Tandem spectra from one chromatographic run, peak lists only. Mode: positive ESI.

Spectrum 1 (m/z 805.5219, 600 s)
{805.5281, 100},
{803.5740, 1},
{803.5106, 1},
{802.5812, 2},
{801.5727, 2},
{647.3977, 1},
{186.1545, 2},
{185.1518, 3},
{184.0738, 1}

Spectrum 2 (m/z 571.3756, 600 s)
{571.3813, 100},
{569.4083, 7},
{569.3083, 10},
{569.2261, 9},
{568.3435, 16},
{553.4088, 5},
{539.4395, 6},
{471.3609, 5},
{456.2139, 8},
{433.2898, 5},
{376.2511, 5},
{280.1550, 5},
{272.1523, 7},
{227.2088, 6},
{181.1044, 7},
{172.1527, 8},
{163.1110, 5},
{159.1181, 10},
{139.0736, 8}

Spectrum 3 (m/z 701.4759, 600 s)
{701.4807, 100},
{699.4143, 5},
{699.3065, 2},
{698.4913, 3},
{697.4575, 2},
{659.2788, 2},
{564.4832, 2},
{537.3751, 2},
{531.2875, 2},
{526.7800, 2},
{519.3731, 3},
{507.3101, 1},
{473.2672, 1},
{463.3813, 2},
{447.2305, 1},
{421.2729, 2},
{420.2395, 2},
{402.2394, 2},
{373.3196, 1},
{347.2537, 2},
{341.2961, 1},
{321.1708, 2},
{311.2910, 3},
{310.2809, 2},
{309.2759, 2},
{279.1590, 2},
{264.2625, 2},
{251.1302, 2},
{230.2010, 2},
{227.2413, 2},
{184.0744, 3},
{155.0907, 2},
{145.1092, 2},
{143.0918, 2},
{141.0701, 1},
{107.0843, 3}

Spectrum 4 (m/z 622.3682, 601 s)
{622.3750, 100},
{619.7944, 5},
{592.2577, 9},
{591.2630, 34},
{561.2327, 6},
{560.2396, 14},
{559.2325, 32},
{550.2546, 30},
{549.2496, 55},
{545.2550, 7},
{536.2359, 5},
{535.2300, 8},
{533.2490, 5},
{532.2415, 21},
{531.2401, 38},
{521.2509, 13},
{517.2241, 5},
{516.2474, 8},
{515.2476, 24},
{505.2233, 5},
{503.2462, 11},
{501.2258, 7},
{500.2715, 6},
{487.2172, 10},
{486.2356, 6},
{486.1992, 9},
{485.2361, 20},
{477.2253, 6},
{476.2235, 10},
{461.2122, 8},
{460.2274, 7},
{459.2211, 6},
{449.2640, 5},
{444.2250, 7},
{421.2273, 5},
{126.0550, 5}

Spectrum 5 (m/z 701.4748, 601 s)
{701.4808, 100},
{699.4197, 2},
{699.2905, 1},
{698.5220, 2},
{698.4623, 1},
{697.5307, 1},
{683.4387, 1},
{680.5386, 1},
{641.2664, 1},
{519.3715, 1},
{516.2540, 1},
{507.3413, 1},
{498.3126, 1},
{494.7982, 1},
{494.2734, 1},
{420.2491, 2},
{418.7451, 1},
{402.2541, 1},
{377.2917, 1},
{345.1735, 1},
{313.2717, 2},
{313.0817, 1},
{310.2813, 1},
{307.2394, 1},
{277.9143, 1},
{237.1171, 1},
{231.1464, 1},
{185.1581, 1},
{184.0733, 2},
{163.1102, 1},
{144.0975, 1},
{138.0978, 1},
{137.0922, 2},
{123.1137, 1},
{121.0743, 1},
{105.0656, 1}

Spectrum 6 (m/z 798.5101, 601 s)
{798.5174, 100},
{796.5578, 3},
{796.4633, 4},
{741.5369, 7},
{740.5317, 15},
{739.5328, 41},
{725.5201, 3},
{710.5247, 3},
{709.5278, 4},
{639.4692, 3},
{565.2394, 3},
{476.2574, 3},
{472.2900, 3},
{432.2045, 3},
{431.3202, 3},
{413.2244, 3},
{411.2538, 3},
{374.1653, 3},
{347.2614, 4},
{322.1089, 3},
{313.3091, 3},
{313.2739, 5},
{309.2799, 3},
{231.1797, 3},
{220.0557, 3},
{206.1307, 3},
{195.0978, 3},
{186.1566, 9},
{185.1534, 45},
{184.0728, 5},
{179.1418, 3},
{177.1199, 3},
{169.1208, 3},
{149.0242, 4},
{113.1232, 3},
{80.1059, 3}

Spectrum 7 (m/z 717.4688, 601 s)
{717.4745, 100},
{715.4600, 6},
{715.4050, 2},
{715.3538, 1},
{714.5315, 3},
{713.5203, 4},
{711.4559, 1},
{704.4474, 2},
{685.2913, 2},
{684.4637, 2},
{565.3753, 3},
{559.3333, 3},
{440.2714, 2},
{415.7429, 2},
{395.3221, 1},
{390.2891, 2},
{371.2581, 3},
{369.2343, 2},
{357.1830, 2},
{348.2556, 2},
{345.2080, 1},
{313.2778, 2},
{313.1618, 1},
{311.2987, 2},
{309.2806, 1},
{307.2603, 2},
{186.1645, 1},
{185.1541, 2},
{173.1300, 2},
{161.0970, 2},
{159.1176, 3},
{150.1035, 2},
{139.0759, 3},
{124.9965, 2},
{109.0650, 2},
{107.0890, 1}

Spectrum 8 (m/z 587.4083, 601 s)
{587.4156, 100},
{585.3931, 8},
{561.2444, 7},
{533.2618, 14},
{531.2401, 18},
{530.3439, 11},
{530.2358, 8},
{529.2253, 16},
{515.4570, 8},
{514.4596, 8},
{487.2343, 8},
{485.2329, 13},
{477.2618, 8},
{460.2211, 8},
{444.2343, 8},
{423.7454, 7},
{422.2617, 7},
{418.2650, 8},
{351.1208, 18},
{317.2444, 7},
{313.2734, 8},
{284.2730, 9},
{278.1365, 7},
{250.7930, 7},
{235.1001, 7},
{175.0812, 10},
{169.1208, 10},
{169.0200, 8},
{168.0131, 7},
{165.0987, 7},
{151.1145, 7},
{149.0673, 7},
{133.0868, 8},
{124.9979, 9},
{109.0976, 7},
{95.0471, 7}

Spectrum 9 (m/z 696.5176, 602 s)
{696.5244, 51},
{694.4556, 8},
{693.4031, 6},
{684.9612, 4},
{680.5052, 7},
{679.5058, 11},
{659.2833, 5},
{648.4294, 5},
{608.3801, 5},
{587.2825, 5},
{569.3389, 5},
{551.6896, 6},
{375.1777, 5},
{372.2682, 7},
{371.2541, 24},
{361.2600, 6},
{361.2273, 5},
{348.2570, 9},
{347.2527, 14},
{317.2336, 4},
{314.2720, 4},
{311.2768, 8},
{310.2817, 19},
{309.2771, 86},
{291.1921, 6},
{285.3235, 5},
{281.1472, 4},
{265.9054, 6},
{259.1897, 5},
{211.1464, 6},
{186.1573, 17},
{185.1530, 100},
{184.0712, 11},
{165.1267, 4},
{133.0859, 10},
{131.0859, 5}

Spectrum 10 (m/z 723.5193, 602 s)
{723.5279, 21},
{721.4868, 4},
{721.4443, 5},
{720.4847, 13},
{719.4835, 8},
{501.2483, 3},
{471.3677, 3},
{443.0174, 5},
{441.3542, 5},
{397.3443, 3},
{389.2878, 4},
{381.7473, 4},
{377.3149, 4},
{353.3037, 6},
{353.2210, 5},
{347.2576, 7},
{335.2671, 5},
{329.2092, 3},
{320.0988, 4},
{311.2858, 3},
{310.2808, 25},
{309.2778, 100},
{309.1955, 3},
{307.2645, 3},
{288.0950, 4},
{222.1376, 4},
{221.1383, 4},
{209.1402, 3},
{198.0955, 4},
{187.1101, 4},
{184.0682, 4},
{177.1120, 8},
{171.1329, 3},
{151.1118, 4},
{133.0858, 3},
{109.1024, 3}

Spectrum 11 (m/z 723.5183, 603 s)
{723.5235, 28},
{721.4504, 8},
{720.4854, 7},
{719.5951, 3},
{719.4801, 19},
{711.5123, 4},
{689.5512, 3},
{663.4143, 4},
{635.4666, 5},
{619.4872, 4},
{527.1678, 4},
{485.3793, 5},
{467.2508, 4},
{441.3516, 3},
{400.2173, 4},
{353.3033, 5},
{347.2457, 5},
{340.2032, 4},
{321.2008, 4},
{313.2694, 4},
{310.2820, 27},
{309.2786, 100},
{291.2683, 3},
{285.1040, 3},
{265.1522, 5},
{257.1891, 4},
{228.0504, 3},
{221.1376, 3},
{194.0878, 4},
{189.1654, 4},
{185.1576, 4},
{184.0745, 5},
{178.1722, 4},
{177.1108, 11},
{151.0773, 6},
{133.0832, 5}

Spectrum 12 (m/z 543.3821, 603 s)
{543.3845, 100},
{541.3666, 6},
{541.2437, 2},
{540.5336, 3},
{540.3530, 5},
{433.2346, 5},
{405.2591, 5},
{383.2627, 3},
{311.2544, 3},
{307.0891, 7},
{287.1461, 4},
{209.1192, 3},
{186.0924, 3},
{165.0910, 3},
{121.0606, 4},
{119.1019, 3}

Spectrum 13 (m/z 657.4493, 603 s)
{657.4526, 100},
{655.3898, 6},
{655.2631, 2},
{654.3053, 2},
{543.2761, 4},
{507.7287, 3},
{482.2588, 2},
{481.3598, 2},
{476.1966, 4},
{463.3060, 3},
{429.2420, 2},
{391.2859, 2},
{383.2196, 2},
{372.2786, 3},
{356.3212, 3},
{347.2541, 3},
{331.1924, 2},
{312.3082, 2},
{311.2940, 6},
{310.2995, 2},
{307.2604, 2},
{294.2932, 2},
{293.2880, 2},
{261.1497, 3},
{245.1395, 2},
{241.1254, 3},
{181.1017, 3},
{160.1213, 2},
{159.0798, 2},
{145.0613, 2}

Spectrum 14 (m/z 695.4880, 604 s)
{693.4165, 2},
{692.4358, 2},
{683.3412, 2},
{680.4948, 3},
{679.5004, 5},
{655.2748, 2},
{649.2608, 2},
{538.2466, 2},
{535.2589, 2},
{531.2220, 2},
{372.2715, 4},
{371.2531, 8},
{370.3348, 3},
{348.2567, 2},
{347.2578, 5},
{329.1757, 3},
{317.2303, 4},
{310.2820, 9},
{309.2788, 22},
{274.2070, 2},
{267.1427, 2},
{245.0564, 2},
{229.1752, 4},
{187.1642, 2},
{186.1575, 17},
{185.1539, 100},
{184.0734, 3},
{177.1148, 3},
{175.1563, 2},
{173.1328, 3},
{142.1371, 2},
{133.0883, 2},
{123.1182, 5},
{117.0748, 2},
{111.1143, 2},
{51.0794, 2}

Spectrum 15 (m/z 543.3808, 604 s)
{543.3869, 100},
{541.4639, 4},
{541.3542, 15},
{527.3871, 4},
{523.4285, 5},
{523.3692, 5},
{434.2443, 8},
{433.2362, 18},
{427.3233, 6},
{391.2694, 4},
{381.2174, 5},
{377.2133, 5},
{349.1967, 6},
{325.1622, 4},
{309.1056, 6},
{308.0886, 4},
{307.0945, 16},
{267.1644, 4},
{253.1697, 8},
{237.1148, 5},
{209.0780, 10},
{193.1252, 4},
{163.9673, 6},
{154.0819, 6},
{149.0970, 6},
{124.9944, 4},
{107.0782, 6}

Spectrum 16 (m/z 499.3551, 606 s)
{499.3591, 100},
{497.4091, 6},
{497.3593, 9},
{497.3215, 8},
{481.3210, 3},
{479.3344, 4},
{459.3633, 3},
{454.3153, 4},
{402.2239, 3},
{397.3598, 3},
{394.2894, 14},
{391.2446, 3},
{389.2123, 4},
{389.1705, 4},
{375.3306, 3},
{371.2587, 3},
{368.2888, 6},
{367.2838, 8},
{294.2856, 4},
{285.1850, 4},
{264.1763, 3},
{263.0656, 11},
{225.0582, 4},
{209.0836, 3},
{204.1465, 3},
{197.1891, 3},
{186.1279, 4},
{173.1341, 3},
{144.1022, 3},
{140.0700, 4},
{137.0884, 3},
{125.0976, 5},
{93.0682, 4}

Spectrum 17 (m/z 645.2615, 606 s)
{645.2692, 100},
{643.4152, 11},
{643.3522, 10},
{642.4669, 9},
{642.2914, 10},
{641.8631, 8},
{630.3833, 7},
{626.4814, 8},
{606.2684, 9},
{605.4557, 7},
{585.4133, 9},
{582.2207, 13},
{581.2133, 11},
{578.3610, 7},
{572.2264, 8},
{564.2144, 9},
{538.2305, 28},
{537.2238, 29},
{482.2072, 7},
{362.2326, 9},
{361.2415, 19},
{339.1883, 10},
{335.2600, 6},
{324.1809, 7},
{320.2451, 7},
{265.1488, 7},
{230.1017, 8},
{212.1304, 7},
{207.0930, 6},
{171.1132, 10},
{164.1126, 7},
{154.0508, 7},
{148.1340, 7},
{146.1125, 10},
{125.0040, 7},
{110.0977, 7}

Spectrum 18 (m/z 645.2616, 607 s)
{645.2682, 100},
{643.4653, 5},
{643.4142, 13},
{643.3783, 5},
{643.2263, 5},
{642.1991, 5},
{641.4547, 6},
{628.2883, 5},
{627.2560, 8},
{605.2842, 5},
{602.2862, 5},
{601.2632, 7},
{582.2191, 9},
{581.2165, 9},
{572.2444, 6},
{571.2274, 6},
{556.2466, 5},
{555.2382, 7},
{538.2291, 18},
{537.2243, 34},
{534.2579, 9},
{533.2582, 10},
{529.3854, 5},
{511.2462, 4},
{509.2271, 5},
{493.2560, 6},
{311.1669, 4},
{298.3156, 7},
{290.1411, 5},
{265.1447, 6},
{247.1718, 5},
{207.1000, 4},
{169.0253, 5},
{166.0520, 5},
{163.1088, 5},
{143.0800, 5}

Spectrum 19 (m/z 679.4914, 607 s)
{679.4917, 12},
{677.4442, 11},
{677.2187, 15},
{676.4646, 9},
{675.4492, 4},
{664.4888, 5},
{609.2892, 5},
{607.2903, 5},
{603.7390, 5},
{543.1955, 5},
{542.1858, 7},
{532.3547, 4},
{503.2415, 4},
{492.2095, 5},
{431.8576, 4},
{410.2147, 4},
{406.1639, 5},
{389.1300, 4},
{387.1235, 4},
{377.2958, 5},
{361.2277, 4},
{351.2844, 6},
{335.2452, 5},
{325.1994, 4},
{310.2799, 19},
{309.2786, 100},
{233.1601, 7},
{221.1292, 4},
{184.0717, 7},
{177.1082, 4},
{160.1192, 7},
{151.0593, 4},
{149.1329, 4},
{149.1014, 4},
{133.0860, 8},
{109.1004, 5}

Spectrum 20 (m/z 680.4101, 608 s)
{680.4159, 100},
{678.4777, 2},
{678.4258, 3},
{678.3743, 2},
{677.4502, 4},
{677.3740, 2},
{677.2322, 2},
{676.5623, 2},
{676.4554, 2},
{663.2748, 2},
{650.4070, 5},
{607.2398, 2},
{593.4280, 2},
{567.2509, 2},
{543.1906, 3},
{542.1815, 2},
{519.3342, 2},
{397.2448, 2},
{376.3035, 2},
{353.3206, 2},
{331.2417, 2},
{310.2856, 3},
{309.2799, 14},
{287.3024, 2},
{287.2484, 2},
{269.1944, 2},
{264.2019, 2},
{253.1916, 3},
{211.0511, 2},
{191.0906, 2},
{145.0985, 2},
{127.0753, 2},
{109.1048, 2},
{109.0643, 2},
{108.0889, 3},
{95.0840, 3}

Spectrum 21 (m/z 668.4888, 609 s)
{668.4926, 64},
{666.4897, 3},
{666.3229, 6},
{665.4635, 2},
{665.4072, 4},
{651.4629, 3},
{649.3148, 6},
{648.3176, 10},
{635.2815, 7},
{567.2719, 3},
{559.2812, 3},
{558.2845, 6},
{531.2813, 2},
{531.2432, 3},
{515.3181, 3},
{502.2050, 3},
{501.2366, 3},
{499.2292, 2},
{481.2455, 3},
{459.2149, 2},
{437.7088, 2},
{363.2530, 3},
{361.2719, 2},
{361.2265, 3},
{339.2393, 2},
{338.3204, 2},
{337.3079, 2},
{313.2756, 5},
{279.1624, 3},
{221.2345, 2},
{199.1726, 3},
{187.1567, 3},
{186.1561, 16},
{185.1535, 100},
{138.1184, 2},
{129.0694, 3}

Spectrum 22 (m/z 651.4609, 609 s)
{649.4715, 2},
{649.4308, 3},
{649.3006, 3},
{648.4767, 1},
{648.4315, 2},
{648.2786, 1},
{636.4854, 2},
{635.4680, 5},
{633.2633, 1},
{615.4500, 2},
{579.2983, 1},
{576.2784, 2},
{575.2733, 2},
{559.2777, 1},
{559.2336, 2},
{551.2844, 1},
{468.1500, 1},
{463.2849, 1},
{372.2197, 1},
{317.2283, 3},
{313.1717, 1},
{310.2826, 5},
{309.2775, 22},
{305.1340, 1},
{253.1482, 1},
{239.2073, 2},
{229.1817, 3},
{221.0777, 1},
{186.1566, 15},
{185.1535, 100},
{184.0738, 2},
{177.1142, 2},
{173.0008, 1},
{151.1124, 2},
{137.0569, 1},
{109.0622, 1}

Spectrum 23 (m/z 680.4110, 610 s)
{680.4167, 100},
{678.4484, 1},
{678.2377, 1},
{676.4814, 1},
{654.4960, 1},
{653.4971, 2},
{651.4057, 3},
{650.4047, 6},
{649.3940, 1},
{648.3839, 1},
{637.2999, 1},
{622.4473, 1},
{621.4310, 1},
{609.2755, 1},
{592.4229, 1},
{551.2581, 1},
{543.1972, 1},
{542.1998, 2},
{515.3351, 1},
{469.3641, 1},
{457.2665, 1},
{441.2679, 1},
{425.2596, 1},
{410.2039, 1},
{365.3023, 1},
{351.2904, 1},
{329.2043, 1},
{313.2738, 1},
{309.2769, 6},
{220.0587, 1},
{181.1585, 1},
{179.0920, 1},
{157.0974, 1},
{147.0796, 1},
{137.0974, 1},
{129.0658, 1}

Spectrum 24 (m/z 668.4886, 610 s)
{668.4935, 66},
{666.4648, 2},
{666.3232, 5},
{665.4500, 2},
{665.3052, 2},
{653.4748, 2},
{650.3192, 3},
{649.3162, 5},
{648.3099, 8},
{632.4846, 2},
{627.2623, 3},
{571.3508, 2},
{567.2568, 2},
{559.2774, 3},
{558.2849, 3},
{557.2826, 2},
{551.2628, 2},
{539.3522, 2},
{529.2603, 2},
{515.3141, 4},
{515.2565, 2},
{502.3187, 2},
{475.2117, 2},
{473.2284, 2},
{460.2228, 2},
{361.2423, 2},
{333.2111, 2},
{313.2733, 2},
{245.1838, 2},
{189.1599, 2},
{186.1566, 15},
{185.1536, 100},
{185.0237, 2},
{184.0698, 3},
{159.1183, 2},
{146.1195, 2}

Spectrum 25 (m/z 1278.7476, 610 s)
{1278.7535, 100},
{1274.8109, 5},
{1257.8704, 5},
{1249.1294, 6},
{1195.7012, 3},
{1194.6904, 8},
{1193.6886, 8},
{1179.6733, 5},
{815.3424, 4},
{681.4374, 4},
{680.4256, 4},
{647.2679, 3},
{645.2844, 4},
{634.2983, 4},
{626.2958, 5},
{624.2903, 11},
{623.2889, 21},
{622.4597, 4},
{617.2444, 4},
{523.1936, 6},
{439.3372, 3},
{313.2858, 5},
{277.1820, 5},
{247.1163, 5},
{221.1586, 5}

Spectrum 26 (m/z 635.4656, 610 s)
{635.4748, 9},
{633.5031, 10},
{633.4156, 20},
{633.3348, 11},
{620.3026, 6},
{565.2437, 12},
{561.2537, 9},
{552.4316, 6},
{551.5402, 6},
{551.4319, 7},
{550.2473, 7},
{543.2761, 7},
{535.2556, 8},
{533.1834, 9},
{532.1866, 9},
{461.2274, 7},
{354.3306, 7},
{329.2426, 6},
{313.2755, 6},
{313.1556, 8},
{310.2819, 32},
{310.1887, 6},
{309.2775, 100},
{273.2196, 9},
{268.1366, 7},
{253.1965, 7},
{231.0618, 6},
{222.1435, 7},
{203.1803, 6},
{183.0689, 6},
{165.0539, 6},
{151.0729, 6},
{139.0713, 6},
{132.9116, 6},
{107.0801, 7},
{99.0378, 6}

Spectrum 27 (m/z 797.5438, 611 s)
{797.5495, 100},
{795.5250, 16},
{795.4876, 10},
{795.3608, 10},
{794.5250, 12},
{766.5327, 11},
{552.2877, 9},
{498.3008, 9},
{497.3043, 9},
{483.3378, 17},
{439.3355, 9},
{430.2911, 12},
{429.2680, 9},
{427.2982, 12},
{399.2432, 10},
{382.2449, 11},
{380.2954, 9},
{371.1765, 10},
{345.2034, 12},
{331.1884, 10},
{313.2740, 27},
{293.1684, 9},
{272.1325, 11},
{261.1442, 11},
{255.2326, 11},
{239.2311, 9},
{199.1646, 9},
{193.0864, 12},
{184.0725, 20},
{177.0874, 11},
{163.1126, 11},
{161.0754, 9},
{147.1140, 11},
{135.1173, 11},
{133.0882, 9},
{123.0828, 14}

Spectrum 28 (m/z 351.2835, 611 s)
{351.2872, 100},
{349.2720, 19},
{335.2898, 12},
{333.2788, 11},
{331.2620, 9},
{307.2582, 12},
{306.2485, 7},
{305.2466, 25},
{304.2708, 20},
{303.2674, 33},
{302.2535, 17},
{299.2187, 8},
{288.1659, 7},
{273.0914, 7},
{267.2097, 8},
{253.1703, 8},
{235.1702, 10},
{234.2318, 8},
{207.1750, 11},
{189.1672, 11},
{187.1467, 7},
{175.1561, 10},
{161.1374, 10},
{159.1161, 12},
{155.1055, 10},
{149.0940, 9},
{147.1165, 14},
{121.0984, 13},
{119.0847, 13},
{111.1163, 7},
{109.0988, 15},
{109.0629, 11},
{105.0689, 24},
{95.0855, 11},
{91.0516, 7},
{70.0942, 8}

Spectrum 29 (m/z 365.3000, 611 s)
{365.3032, 100},
{363.2876, 28},
{363.2460, 5},
{363.1636, 4},
{347.2867, 9},
{334.2465, 6},
{320.2519, 5},
{319.2679, 4},
{319.2285, 6},
{317.2511, 7},
{299.2463, 8},
{281.2245, 6},
{263.2011, 6},
{235.1633, 8},
{225.1643, 5},
{216.1815, 6},
{197.1311, 5},
{193.0834, 8},
{189.1263, 9},
{187.1507, 6},
{185.1473, 4},
{175.1492, 6},
{171.1127, 8},
{169.0992, 5},
{161.1289, 7},
{159.1181, 6},
{157.0995, 11},
{149.1344, 5},
{149.0973, 4},
{147.1145, 6},
{145.0945, 7},
{142.0764, 4},
{133.1272, 5},
{131.0886, 7},
{129.0698, 4},
{109.1026, 4}

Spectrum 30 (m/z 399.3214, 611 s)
{399.3231, 100},
{397.2732, 49},
{383.3358, 13},
{382.3160, 10},
{381.3146, 51},
{357.2340, 6},
{335.2906, 17},
{333.1739, 20},
{284.7862, 8},
{269.1897, 6},
{265.2507, 13},
{241.1563, 8},
{229.1477, 8},
{229.0648, 6},
{215.1404, 6},
{214.1656, 7},
{213.1257, 9},
{201.1292, 7},
{192.1116, 11},
{191.1054, 46},
{190.0856, 6},
{187.1072, 10},
{185.1279, 8},
{179.0042, 6},
{175.1132, 27},
{174.0993, 11},
{173.0954, 88},
{163.0694, 6},
{161.0937, 9},
{159.0738, 6},
{147.1156, 11},
{147.0811, 13},
{146.0676, 6},
{145.0968, 6},
{109.0961, 6},
{95.0855, 8}

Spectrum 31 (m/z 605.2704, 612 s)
{605.2766, 100},
{603.4092, 12},
{603.3509, 6},
{603.2444, 4},
{602.3703, 14},
{590.5100, 4},
{585.3934, 4},
{569.4222, 5},
{562.6323, 4},
{550.2551, 5},
{535.2641, 6},
{534.2504, 17},
{533.2518, 22},
{532.2432, 16},
{531.2362, 12},
{515.2438, 4},
{490.2407, 4},
{488.2613, 4},
{487.2522, 4},
{474.2374, 5},
{473.2384, 4},
{451.2558, 4},
{439.2397, 4},
{436.2162, 4},
{404.2771, 4},
{351.2870, 4},
{327.2025, 4},
{315.1883, 4},
{313.2706, 5},
{310.2782, 6},
{309.2768, 15},
{283.2712, 6},
{277.1555, 4},
{229.1803, 5},
{185.1521, 37},
{101.0590, 5}

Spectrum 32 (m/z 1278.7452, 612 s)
{1278.7607, 100},
{1276.7427, 3},
{1195.6932, 7},
{1194.6934, 5},
{1193.6924, 11},
{1175.6954, 4},
{981.5717, 5},
{848.7593, 5},
{721.3724, 4},
{680.4221, 3},
{671.3968, 4},
{667.1644, 5},
{623.2789, 4},
{557.3658, 5},
{308.2183, 4},
{305.2069, 5},
{207.0970, 5},
{197.1246, 6},
{108.0972, 6}

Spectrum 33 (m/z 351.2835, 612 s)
{351.2849, 100},
{349.2656, 15},
{334.2830, 6},
{333.2737, 5},
{331.2596, 8},
{310.3394, 7},
{305.2483, 11},
{304.2624, 10},
{303.2627, 23},
{302.2553, 11},
{267.2109, 5},
{259.2161, 5},
{231.1724, 5},
{217.1599, 7},
{211.1465, 6},
{203.1430, 5},
{202.1017, 7},
{185.1185, 5},
{183.1188, 5},
{175.1077, 5},
{159.1175, 10},
{157.1034, 10},
{156.0954, 7},
{149.0237, 9},
{147.1146, 9},
{146.1008, 5},
{145.0992, 5},
{143.0869, 6},
{135.1127, 10},
{121.1105, 7},
{119.0859, 6},
{115.0521, 7},
{107.0843, 10},
{105.0735, 6},
{100.0799, 5},
{95.0875, 8}

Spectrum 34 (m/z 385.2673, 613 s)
{385.2710, 100},
{383.3138, 24},
{383.2569, 4},
{383.1710, 3},
{382.2968, 4},
{365.3171, 5},
{352.3238, 3},
{349.2672, 3},
{341.2863, 3},
{341.1063, 4},
{340.2928, 3},
{339.3061, 10},
{338.3039, 14},
{327.2324, 3},
{323.2879, 3},
{312.2976, 7},
{311.2954, 17},
{311.0686, 3},
{308.2584, 7},
{297.2785, 14},
{293.2836, 3},
{265.2531, 14},
{247.2439, 3},
{213.1609, 3},
{195.1728, 5},
{193.1249, 3},
{177.1649, 3},
{171.1417, 3},
{164.1863, 3},
{163.1541, 3},
{149.1299, 4},
{145.1040, 3},
{135.1178, 4},
{130.0701, 3},
{117.0726, 3},
{97.0633, 4}

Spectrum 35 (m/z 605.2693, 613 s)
{605.2756, 100},
{603.4197, 7},
{603.3831, 7},
{603.2549, 3},
{602.4811, 3},
{602.3635, 11},
{592.4417, 4},
{591.4388, 3},
{590.5875, 3},
{549.2449, 4},
{547.2231, 3},
{535.2688, 7},
{534.2581, 15},
{533.2537, 27},
{532.2422, 14},
{531.2341, 17},
{530.2412, 3},
{503.4002, 3},
{501.3600, 3},
{488.2540, 7},
{487.2427, 12},
{475.2454, 5},
{474.2445, 6},
{473.2230, 3},
{459.2579, 5},
{445.2263, 3},
{423.3841, 3},
{310.2830, 4},
{309.2776, 17},
{305.2474, 3},
{260.2364, 3},
{227.1065, 3},
{187.1576, 4},
{186.1559, 12},
{185.1531, 64},
{165.1255, 4}

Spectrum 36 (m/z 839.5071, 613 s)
{839.5135, 100},
{837.5878, 18},
{837.4933, 26},
{836.5641, 7},
{836.5179, 13},
{822.4934, 9},
{806.5259, 8},
{736.4136, 11},
{735.4288, 23},
{663.4864, 8},
{658.4448, 8},
{653.3817, 11},
{639.3708, 24},
{628.3617, 13},
{627.3652, 21},
{608.4197, 15},
{572.3687, 8},
{569.3228, 21},
{527.2777, 11},
{513.3146, 10},
{498.3054, 10},
{497.3086, 29},
{475.3173, 8},
{465.3192, 8},
{437.3331, 9},
{419.3170, 8},
{411.3225, 8},
{355.1810, 8},
{344.1471, 10},
{335.2545, 10},
{315.1166, 8},
{184.0739, 24},
{151.1140, 8},
{131.0814, 9},
{123.0916, 7},
{119.0846, 10}

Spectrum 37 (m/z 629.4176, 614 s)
{629.4229, 100},
{627.4943, 1},
{627.4019, 1},
{627.3508, 1},
{626.4722, 1},
{626.3849, 1},
{626.3002, 2},
{622.0676, 1},
{582.3145, 1},
{472.2909, 1},
{471.2948, 3},
{466.2678, 1},
{414.1791, 1},
{371.2256, 1},
{371.1897, 1},
{344.2356, 1},
{301.1621, 1},
{288.1371, 1},
{283.2090, 1},
{256.1199, 1},
{230.1024, 1},
{229.1556, 1},
{229.1179, 1},
{225.0878, 1},
{197.1376, 1},
{195.1172, 1},
{187.1621, 1},
{185.1552, 1},
{172.1158, 1},
{170.1310, 1},
{170.1077, 1},
{159.1151, 1},
{156.0904, 1},
{149.1328, 1},
{133.0999, 1},
{88.0792, 1}

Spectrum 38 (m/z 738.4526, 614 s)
{738.4578, 100},
{736.5550, 3},
{736.4618, 4},
{736.3994, 3},
{735.9569, 3},
{735.4367, 3},
{734.5060, 2},
{710.4447, 2},
{708.4448, 7},
{707.4218, 2},
{677.6696, 3},
{676.4717, 2},
{666.4982, 3},
{571.3856, 5},
{559.4023, 2},
{554.3713, 2},
{542.3725, 2},
{541.3953, 2},
{518.3464, 2},
{469.7003, 2},
{437.3147, 2},
{416.2230, 3},
{385.2665, 7},
{381.2910, 2},
{372.2864, 2},
{339.2025, 3},
{318.2342, 2},
{309.2793, 4},
{264.1764, 2},
{260.1319, 2},
{227.1978, 3},
{189.1263, 3},
{185.1514, 3},
{133.0638, 2},
{116.1062, 2},
{109.0650, 2}

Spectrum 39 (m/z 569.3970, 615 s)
{569.4001, 100},
{567.3953, 5},
{567.3351, 22},
{567.2654, 1},
{566.5510, 2},
{566.3538, 4},
{566.2400, 3},
{554.2130, 1},
{553.4405, 2},
{551.4077, 1},
{549.4351, 1},
{548.4617, 2},
{468.2466, 3},
{456.2115, 2},
{455.2155, 5},
{405.3584, 2},
{375.2484, 7},
{339.2935, 2},
{337.1933, 2},
{288.1558, 2},
{287.1495, 4},
{249.1378, 2},
{247.1300, 3},
{199.1163, 2},
{184.1226, 3},
{171.1342, 2},
{159.0878, 2},
{149.0234, 2},
{146.9762, 1},
{95.0840, 2}

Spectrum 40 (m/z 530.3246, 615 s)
{528.3821, 27},
{527.2145, 27},
{518.2356, 36},
{515.2415, 23},
{506.2298, 22},
{505.2610, 68},
{499.3047, 38},
{498.3035, 32},
{490.2393, 29},
{475.2474, 38},
{474.2376, 86},
{462.2729, 39},
{461.2668, 58},
{445.2085, 23},
{435.2558, 41},
{434.2463, 30},
{314.1549, 26},
{238.1259, 75},
{232.1141, 25},
{225.0819, 23},
{221.1490, 23},
{217.0801, 25},
{210.0936, 36},
{208.0913, 22},
{206.0992, 83},
{205.1474, 23},
{199.1438, 33},
{195.1397, 25},
{180.0830, 100},
{170.0652, 28},
{147.1128, 25},
{138.0390, 26},
{137.0941, 24},
{123.0761, 26},
{121.1004, 51},
{111.0827, 27}

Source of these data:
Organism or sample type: Cyanobacteria
Acquired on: maXis
Preparation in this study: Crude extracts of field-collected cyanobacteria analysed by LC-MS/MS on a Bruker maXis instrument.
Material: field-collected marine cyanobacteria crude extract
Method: maXis LC-MS/MS
Project: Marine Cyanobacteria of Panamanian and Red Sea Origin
